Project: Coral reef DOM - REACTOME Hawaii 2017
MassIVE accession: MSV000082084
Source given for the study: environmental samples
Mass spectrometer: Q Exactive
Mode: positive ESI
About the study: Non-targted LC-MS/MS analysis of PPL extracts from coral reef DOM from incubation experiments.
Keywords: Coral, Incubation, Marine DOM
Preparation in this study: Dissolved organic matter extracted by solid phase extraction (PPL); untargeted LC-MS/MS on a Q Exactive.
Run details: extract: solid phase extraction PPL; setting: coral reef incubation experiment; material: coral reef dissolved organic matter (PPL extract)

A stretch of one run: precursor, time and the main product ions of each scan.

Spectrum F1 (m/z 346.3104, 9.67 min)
81.0700 (7), 83.0856 (1), 84.0809 (5), 85.0649 (2), 85.1012 (4), 91.0542 (33), 95.0855 (8), 97.1011 (1), 109.1012 (2), 123.1168 (1), 136.1121 (3), 137.1324 (2), 155.1431 (5), 211.2057 (78), 233.1899 (1), 254.2477 (8), 328.2981 (1), 346.3106 (100)

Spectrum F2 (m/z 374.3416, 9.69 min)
91.0542 (37), 282.2787 (26), 338.3412 (1), 374.3422 (100)

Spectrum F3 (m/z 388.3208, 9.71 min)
81.0701 (5), 83.0856 (2), 91.0542 (20), 95.0855 (7), 109.0647 (2), 109.1013 (5), 119.0854 (2), 121.1013 (1), 123.0807 (2), 133.1008 (2), 136.1120 (2), 235.2057 (5), 253.2161 (100), 296.2579 (11), 356.2943 (3), 370.3050 (2), 370.3502 (2), 388.3201 (67)

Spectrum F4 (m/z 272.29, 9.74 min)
156.1747 (100), 160.1696 (7), 222.1571 (1), 254.2838 (7)

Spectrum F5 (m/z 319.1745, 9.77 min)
101.0233 (7), 111.0076 (3), 119.0338 (2), 129.0182 (100), 139.0025 (5), 143.0339 (31), 157.0133 (4), 171.0288 (2), 185.0808 (57), 217.1072 (3)

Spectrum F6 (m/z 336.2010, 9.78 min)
101.0233 (4), 111.0075 (2), 119.0339 (3), 129.0182 (100), 139.0025 (4), 143.0339 (37), 151.1117 (3), 157.0132 (5), 171.0287 (4), 185.0808 (95), 217.1072 (21), 259.1537 (7)

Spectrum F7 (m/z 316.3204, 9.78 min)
85.1012 (2), 88.0757 (14), 106.0863 (28), 298.3097 (1), 316.3242 (100)

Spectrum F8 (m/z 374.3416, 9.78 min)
91.0542 (41), 282.2786 (29), 374.3421 (100)

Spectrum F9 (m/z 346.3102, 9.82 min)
81.0700 (6), 83.0856 (2), 85.1012 (2), 91.0542 (8), 95.0855 (10), 97.1011 (2), 109.1012 (6), 123.1167 (2), 136.1121 (9), 137.1325 (1), 169.1587 (1), 211.2056 (100), 254.2475 (2), 328.2984 (1), 346.3105 (36)

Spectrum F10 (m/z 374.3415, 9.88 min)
91.0542 (38), 155.1429 (1), 282.2787 (28), 338.3405 (1), 356.3316 (1), 374.3421 (100)

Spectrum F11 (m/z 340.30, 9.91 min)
99.0804 (3), 155.1430 (11), 186.2216 (1), 340.2999 (100)

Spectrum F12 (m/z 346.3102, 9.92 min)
81.0701 (4), 83.0857 (1), 85.1012 (1), 91.0542 (5), 95.0855 (6), 97.1012 (1), 109.1012 (3), 123.1169 (2), 133.0648 (18), 136.1119 (4), 211.2057 (46), 214.2527 (2), 230.1178 (1), 254.2478 (2), 301.2523 (1), 328.2993 (15), 329.2131 (2), 346.3104 (100)

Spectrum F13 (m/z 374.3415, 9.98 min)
81.0700 (1), 85.1013 (1), 91.0542 (33), 95.0855 (2), 109.1013 (1), 114.1277 (1), 153.1276 (1), 155.1430 (2), 189.1038 (1), 239.2368 (1), 261.2213 (1), 282.2787 (25), 356.3314 (2), 374.3421 (100)

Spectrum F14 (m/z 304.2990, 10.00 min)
91.0542 (25), 212.2373 (15), 286.2521 (1), 304.2991 (100)

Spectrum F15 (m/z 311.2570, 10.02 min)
79.0544 (6), 81.0700 (25), 83.0856 (24), 93.0699 (13), 95.0855 (24), 97.0648 (5), 97.1012 (18), 107.0855 (10), 109.1012 (11), 111.1168 (5), 121.1012 (19), 123.1168 (6), 135.1168 (14), 137.1325 (4), 142.9386 (12), 149.1325 (6), 219.2110 (4), 311.2571 (100)

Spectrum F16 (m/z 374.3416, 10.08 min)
81.0700 (4), 83.0856 (3), 84.0808 (5), 85.0649 (2), 85.1012 (3), 91.0542 (35), 95.0855 (8), 97.1012 (2), 109.1012 (6), 123.1167 (2), 136.1121 (4), 183.1744 (2), 239.2369 (75), 282.2786 (11), 356.3310 (1), 374.3417 (100)

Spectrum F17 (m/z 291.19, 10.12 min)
233.1535 (4), 249.1847 (100)

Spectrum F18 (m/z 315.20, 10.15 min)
81.0701 (2), 95.0854 (2), 107.0855 (2), 131.0857 (3), 133.1009 (2), 145.0648 (2), 147.0802 (4), 171.0805 (3), 187.1118 (100), 199.1119 (8), 209.1326 (3), 213.1274 (6), 227.1435 (7), 251.1788 (2), 269.1898 (8), 285.0099 (2), 297.0457 (3), 297.1846 (2)

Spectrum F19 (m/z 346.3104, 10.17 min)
81.0699 (3), 83.0857 (1), 91.0542 (100), 95.0855 (4), 107.0854 (1), 109.1011 (3), 119.0855 (1), 121.1012 (1), 123.1172 (2), 133.1015 (1), 149.1325 (1), 161.1325 (2), 211.2058 (4), 226.2528 (4), 254.2477 (80), 279.2314 (2), 328.2996 (25), 346.3100 (85)

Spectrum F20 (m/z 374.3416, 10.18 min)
81.0700 (7), 83.0856 (4), 85.1012 (2), 91.0542 (10), 95.0855 (10), 97.1011 (3), 109.1011 (6), 123.1167 (3), 136.1121 (11), 239.2369 (100), 282.2786 (3), 374.3413 (41)

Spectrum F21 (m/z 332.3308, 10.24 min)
91.0541 (54), 240.2683 (31), 332.3306 (100)

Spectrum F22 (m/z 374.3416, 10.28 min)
81.0700 (7), 83.0856 (4), 85.0650 (1), 85.1012 (2), 91.0542 (13), 95.0855 (11), 97.1012 (3), 109.1012 (6), 123.1168 (3), 133.0648 (3), 136.1121 (9), 137.1324 (1), 239.2370 (95), 275.1649 (1), 282.2786 (6), 329.2837 (1), 356.3316 (5), 374.3419 (100)

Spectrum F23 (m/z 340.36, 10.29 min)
81.0700 (1), 95.0854 (1), 155.1430 (3), 198.1856 (1), 200.2008 (30), 322.2510 (1), 340.3576 (100)

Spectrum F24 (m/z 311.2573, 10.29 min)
81.0700 (30), 83.0856 (25), 93.0699 (5), 95.0855 (25), 97.1012 (19), 98.9841 (13), 107.0855 (5), 109.1012 (14), 111.1168 (5), 121.1011 (7), 123.1168 (15), 135.1168 (6), 137.1325 (6), 149.1323 (3), 199.0731 (8), 261.1846 (3), 279.1948 (3), 311.2568 (100)

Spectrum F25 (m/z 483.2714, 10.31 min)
81.0700 (13), 83.0856 (9), 93.0698 (2), 95.0855 (10), 97.1012 (8), 98.9841 (3), 104.1069 (3), 109.1012 (6), 111.1169 (2), 121.1012 (3), 123.1168 (6), 135.1169 (3), 137.1325 (3), 149.1325 (2), 155.0104 (4), 311.2574 (100), 447.2517 (2), 447.3449 (2)

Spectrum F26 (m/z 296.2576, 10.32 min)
79.0545 (17), 81.0700 (50), 83.0856 (29), 93.0701 (28), 95.0854 (51), 97.0648 (15), 97.1012 (16), 107.0854 (31), 109.1012 (39), 121.1012 (39), 123.1167 (23), 135.1167 (40), 137.1325 (17), 153.1273 (50), 233.2261 (22), 243.2104 (24), 261.2209 (27), 279.2314 (100)

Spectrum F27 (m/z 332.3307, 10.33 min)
91.0542 (40), 240.2685 (25), 332.3307 (100)

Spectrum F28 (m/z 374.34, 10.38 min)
81.0700 (9), 83.0856 (6), 91.0542 (20), 95.0856 (15), 97.1012 (5), 107.0854 (3), 109.1012 (13), 123.1167 (5), 135.1167 (3), 136.1121 (10), 155.1068 (3), 189.1125 (3), 239.2369 (100), 282.2789 (8), 326.3412 (8), 343.2097 (3), 356.3304 (16), 374.3421 (98)

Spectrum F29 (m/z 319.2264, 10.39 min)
81.0701 (7), 95.0854 (11), 107.0854 (8), 109.1010 (11), 129.0182 (12), 133.1014 (7), 147.1167 (9), 149.0961 (8), 165.1273 (7), 191.1432 (8), 237.1270 (10), 255.1377 (14), 255.2106 (16), 261.1844 (22), 273.2207 (16), 287.1638 (10), 301.2152 (18), 319.2266 (100)

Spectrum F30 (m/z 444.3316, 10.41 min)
87.0441 (3), 89.0597 (68), 93.0698 (7), 121.0648 (68), 133.0859 (52), 147.0804 (10), 149.0962 (2), 165.0910 (46), 177.1124 (9), 199.0731 (4), 209.1172 (19), 227.1279 (5), 233.1899 (16), 271.1534 (4), 277.2157 (19), 299.1609 (3), 315.1799 (100), 427.3054 (25)

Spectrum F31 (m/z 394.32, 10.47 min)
83.0856 (3), 91.0542 (100), 95.0857 (2), 97.1012 (2), 109.1011 (2), 156.0326 (6), 266.2841 (26), 268.2994 (13), 302.2604 (28), 358.3472 (45), 362.2850 (2), 376.2997 (3)

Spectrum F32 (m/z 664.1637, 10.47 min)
81.0700 (2), 95.0853 (4), 107.0854 (2), 109.1011 (2), 120.9659 (18), 145.9975 (4), 164.0081 (4), 176.9922 (4), 195.0027 (11), 337.2733 (10), 339.2893 (7), 377.2651 (5), 439.2216 (30), 441.2390 (9), 457.2323 (100), 459.2481 (29), 500.2745 (59), 502.2911 (15)

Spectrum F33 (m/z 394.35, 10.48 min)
81.0701 (1), 83.0856 (1), 91.0542 (49), 95.0856 (1), 97.1011 (1), 107.0855 (1), 109.1012 (1), 138.0216 (1), 156.0324 (5), 266.2838 (12), 268.2993 (6), 302.2603 (15), 358.3471 (18), 362.2843 (1), 376.3037 (1), 394.3449 (100)

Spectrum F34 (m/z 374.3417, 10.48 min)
75.0439 (2), 81.0699 (3), 91.0539 (92), 92.0560 (4), 93.0543 (5), 95.0854 (4), 109.1011 (3), 239.2369 (20), 254.2841 (3), 270.9753 (2), 271.9754 (3), 282.2786 (87), 286.0086 (4), 287.0064 (7), 288.0067 (12), 356.3304 (4), 358.0687 (12), 374.3401 (100)

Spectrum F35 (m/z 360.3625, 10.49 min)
91.0541 (49), 163.0753 (1), 268.2994 (30), 360.3625 (100)

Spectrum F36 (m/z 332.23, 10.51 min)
81.0701 (3), 91.0542 (100), 95.0853 (2), 107.0854 (2), 109.1014 (2), 141.1274 (2), 240.2686 (63), 261.2209 (2), 279.2315 (5), 296.2581 (2), 314.2478 (3), 314.2828 (3)

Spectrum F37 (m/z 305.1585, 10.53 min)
111.0076 (4), 129.0182 (100), 139.0026 (17), 147.0288 (5), 157.0133 (32), 185.0809 (34), 203.0909 (2), 213.0758 (1)

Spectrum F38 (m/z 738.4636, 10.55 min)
111.0074 (2), 129.0182 (91), 139.0025 (3), 157.0133 (8), 185.0808 (100), 213.0757 (2), 259.1538 (51), 361.2223 (11), 447.3471 (5), 448.3502 (2)

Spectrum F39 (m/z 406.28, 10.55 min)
111.0076 (2), 129.0182 (96), 139.0029 (2), 157.0132 (8), 185.0809 (100), 186.0839 (2), 187.0859 (2), 213.0757 (2), 259.1538 (32), 290.1063 (2), 361.2228 (2)

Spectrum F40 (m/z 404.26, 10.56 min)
97.1012 (1), 104.0710 (1), 107.0856 (1), 109.1011 (1), 111.0080 (2), 125.0961 (2), 129.0182 (100), 139.0025 (3), 157.0134 (8), 185.0808 (94), 203.1280 (3), 213.0766 (1), 259.1537 (19), 386.2904 (7)

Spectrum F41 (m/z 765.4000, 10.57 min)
158.9667 (2), 215.0294 (2), 247.0553 (3), 257.0396 (14), 289.1018 (100), 303.1171 (9), 331.1125 (12), 383.2044 (5), 405.1858 (17), 735.4448 (2)

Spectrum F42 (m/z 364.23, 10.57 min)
111.0076 (3), 129.0182 (100), 130.0216 (67), 131.0226 (82), 132.0258 (32), 139.0027 (4), 140.0060 (2), 141.0070 (4), 157.0135 (6), 158.0167 (4), 159.0174 (5), 160.0203 (2), 185.0808 (25), 186.0843 (36), 187.0859 (36), 188.0886 (33), 262.1618 (2), 346.2528 (2)

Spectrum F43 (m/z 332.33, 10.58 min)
91.0542 (36), 95.0856 (1), 240.2686 (22), 314.2825 (2), 332.3309 (100)

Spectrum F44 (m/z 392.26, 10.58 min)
81.0700 (2), 95.0857 (1), 97.1014 (1), 98.9841 (12), 109.1015 (2), 129.0182 (100), 131.0227 (1), 139.0029 (2), 149.0234 (9), 150.0266 (5), 157.0135 (9), 158.0966 (2), 185.0809 (96), 203.0925 (1), 259.1536 (25), 341.3064 (2), 356.3315 (19), 374.2883 (2)

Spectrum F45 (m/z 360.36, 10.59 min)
91.0542 (41), 268.2995 (27), 360.3625 (100)

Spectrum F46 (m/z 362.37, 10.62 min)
91.0542 (3), 92.0575 (2), 111.0076 (3), 112.0108 (1), 129.0181 (100), 130.0215 (39), 139.0025 (4), 140.0058 (2), 157.0132 (6), 158.0165 (3), 185.0808 (32), 186.0842 (33), 260.1571 (2), 269.3029 (1), 270.3062 (2), 362.3697 (12)

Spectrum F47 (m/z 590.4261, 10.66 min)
85.1013 (21), 87.0441 (15), 89.0597 (100), 121.0648 (28), 131.0703 (6), 133.0859 (73), 147.0805 (12), 149.0962 (7), 163.1120 (6), 165.0911 (18), 177.1124 (19), 209.1174 (7), 247.2056 (29), 291.2313 (41), 335.2578 (6), 447.2587 (8), 447.3463 (7), 573.4009 (16)

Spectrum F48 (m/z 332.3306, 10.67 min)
91.0542 (33), 95.0855 (1), 109.1008 (1), 240.2685 (23), 314.2478 (1), 314.2839 (2), 332.3307 (100)

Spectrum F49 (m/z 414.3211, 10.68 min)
85.1012 (27), 89.0597 (55), 91.0539 (2), 93.0698 (8), 95.0490 (3), 95.0855 (2), 121.0648 (75), 133.0859 (27), 147.0804 (6), 165.0910 (48), 177.1122 (7), 183.1017 (4), 209.1172 (13), 227.1281 (3), 247.2053 (7), 271.1537 (100), 291.2313 (6), 397.2948 (7)

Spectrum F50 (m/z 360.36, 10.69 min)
91.0541 (42), 157.0132 (1), 268.2994 (26), 360.3624 (100)

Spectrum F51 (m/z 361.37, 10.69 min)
91.0541 (8), 92.0575 (3), 111.0075 (3), 129.0181 (100), 139.0024 (4), 157.0131 (7), 185.0807 (49), 259.1536 (2), 268.2995 (2), 269.3027 (5), 361.3658 (26)

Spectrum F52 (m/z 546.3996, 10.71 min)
85.1013 (21), 87.0440 (8), 89.0597 (100), 121.0648 (41), 133.0859 (78), 135.0807 (12), 147.0802 (13), 149.0962 (19), 163.1115 (7), 165.0909 (31), 177.1127 (21), 209.1180 (13), 247.2053 (21), 291.2314 (36), 335.2574 (9), 403.2333 (30), 447.3477 (9), 529.3702 (20)

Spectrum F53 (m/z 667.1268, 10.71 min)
81.0701 (4), 83.0855 (2), 93.0698 (3), 95.0855 (5), 119.0852 (2), 121.1013 (2), 176.9923 (32), 195.0029 (66), 269.0400 (6), 309.2419 (16), 311.2572 (10), 349.2346 (4), 411.1906 (10), 413.2060 (4), 429.2050 (3), 485.2279 (6), 503.2380 (100), 505.2539 (27)

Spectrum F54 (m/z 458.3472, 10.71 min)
85.1012 (25), 87.0441 (4), 89.0597 (91), 93.0698 (9), 121.0648 (81), 133.0859 (71), 147.0805 (12), 149.0961 (5), 165.0910 (54), 177.1123 (12), 209.1172 (24), 227.1278 (6), 247.2054 (18), 271.1534 (5), 291.2312 (24), 315.1799 (100), 441.3210 (25), 447.3467 (7)

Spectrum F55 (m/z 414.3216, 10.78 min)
81.0700 (3), 85.1013 (11), 89.0598 (51), 91.0543 (3), 93.0701 (9), 95.0856 (4), 109.1017 (3), 121.0649 (77), 133.0860 (27), 147.0808 (3), 165.0911 (48), 177.1127 (7), 183.1022 (3), 209.1175 (14), 271.1539 (100), 291.2318 (3), 397.2955 (8), 414.3226 (3)

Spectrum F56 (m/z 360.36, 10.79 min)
91.0543 (41), 268.2997 (26), 307.2625 (1), 360.3629 (100)

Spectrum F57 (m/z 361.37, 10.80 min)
91.0542 (6), 92.0575 (2), 111.0076 (3), 129.0182 (100), 139.0026 (4), 157.0133 (7), 185.0809 (46), 259.1539 (2), 268.2997 (1), 269.3030 (3), 361.3661 (17)

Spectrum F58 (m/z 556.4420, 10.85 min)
83.0856 (2), 85.1013 (17), 87.0443 (6), 89.0598 (100), 97.1012 (4), 111.1167 (3), 117.0910 (7), 131.0703 (3), 133.0860 (55), 177.1123 (17), 221.1386 (3), 257.2476 (8), 283.1752 (2), 301.2744 (4), 371.2277 (6), 418.9956 (3), 447.3483 (7), 539.4148 (8)

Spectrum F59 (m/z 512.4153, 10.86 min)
83.0856 (2), 85.1013 (17), 87.0440 (3), 89.0598 (100), 97.1012 (4), 99.1168 (3), 107.0702 (2), 111.1169 (3), 117.0910 (5), 133.0860 (56), 177.1123 (16), 213.2216 (2), 221.1384 (2), 257.2473 (8), 301.2730 (5), 327.2013 (8), 447.3472 (6), 495.3889 (12)

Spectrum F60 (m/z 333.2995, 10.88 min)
83.0856 (9), 85.1013 (60), 89.0598 (100), 91.0543 (22), 92.0575 (11), 97.1009 (9), 109.1012 (9), 121.1011 (8), 133.0862 (24), 135.1167 (5), 151.0967 (60), 189.0729 (5), 203.0887 (10), 221.1194 (9), 231.1200 (9), 241.2721 (12), 245.1349 (5), 283.2418 (14)

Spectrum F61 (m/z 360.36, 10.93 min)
91.0542 (35), 268.2996 (23), 360.3628 (100)

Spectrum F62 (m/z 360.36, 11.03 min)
91.0542 (37), 268.2995 (24), 342.3141 (1), 360.3627 (100)

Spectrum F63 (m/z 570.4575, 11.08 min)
83.0857 (4), 85.1013 (16), 87.0442 (5), 89.0597 (100), 95.0855 (4), 97.1013 (4), 117.0909 (4), 123.0802 (2), 133.0860 (55), 177.1123 (22), 183.2104 (3), 192.2487 (3), 271.2618 (3), 299.0592 (3), 371.2284 (8), 447.3458 (9), 449.3593 (3), 553.4282 (9)

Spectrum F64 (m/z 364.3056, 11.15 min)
79.8927 (4), 85.1012 (23), 89.0598 (100), 94.1189 (4), 97.1015 (4), 101.0239 (4), 107.0702 (6), 117.0549 (17), 133.0860 (26), 151.0967 (99), 161.0808 (8), 179.0918 (18), 319.2846 (28), 347.2815 (6), 364.3015 (34)

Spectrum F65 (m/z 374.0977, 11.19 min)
75.0439 (4), 91.0574 (100), 92.0559 (19), 92.0609 (12), 93.0543 (25), 239.2372 (4), 269.9768 (3), 270.9756 (11), 271.9758 (17), 285.0099 (4), 286.0090 (25), 287.0065 (37), 288.0071 (66), 301.0587 (3), 302.0584 (5), 306.0182 (12), 356.0703 (5), 358.0684 (72)

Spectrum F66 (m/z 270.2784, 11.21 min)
158.1539 (34), 169.9778 (1), 270.2789 (100)

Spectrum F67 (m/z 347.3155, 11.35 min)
83.0856 (3), 85.1012 (20), 87.0439 (4), 89.0597 (100), 106.0012 (3), 107.0696 (3), 111.1164 (3), 133.0860 (28), 151.0965 (29), 162.0307 (3)

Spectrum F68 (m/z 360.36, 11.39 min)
91.0542 (40), 268.2995 (23), 360.3627 (100)

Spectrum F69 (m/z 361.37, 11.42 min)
91.0543 (8), 92.0576 (3), 111.0076 (2), 129.0182 (100), 139.0023 (3), 157.0133 (7), 185.0809 (49), 259.1552 (2), 268.3000 (2), 269.3030 (5), 361.3659 (30)

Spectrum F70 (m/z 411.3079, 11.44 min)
109.1010 (9), 116.0527 (21), 141.8645 (6), 172.1153 (36), 194.9669 (7), 285.9171 (7), 317.7036 (8), 317.8784 (6), 334.3126 (7), 411.3067 (100)

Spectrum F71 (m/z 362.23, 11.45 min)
91.0543 (40), 92.0573 (16), 102.1387 (8), 129.0182 (100), 130.0220 (36), 185.0807 (42), 186.0851 (17), 270.3070 (11), 307.1877 (9)

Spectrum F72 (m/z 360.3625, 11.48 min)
91.0542 (38), 268.2995 (25), 360.3627 (100)

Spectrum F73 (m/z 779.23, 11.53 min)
91.0574 (97), 167.0555 (24), 223.0639 (73), 224.0647 (29), 225.0429 (45), 226.0436 (24), 285.0092 (57), 286.0087 (33), 299.0609 (100), 300.0615 (73), 355.0702 (82), 356.0712 (73), 359.0287 (38), 360.0290 (40), 371.0994 (14), 372.1018 (18), 429.0880 (16), 430.0899 (26)

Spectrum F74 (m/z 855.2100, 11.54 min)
91.0574 (22), 93.0544 (4), 167.0552 (8), 285.0099 (4), 286.0110 (5), 287.0077 (7), 299.0620 (7), 300.0627 (6), 301.0597 (6), 356.0709 (8), 357.0682 (11), 358.0677 (7), 359.0286 (5), 359.0690 (2), 360.0298 (7), 361.0284 (7), 362.0267 (4), 855.2069 (100)
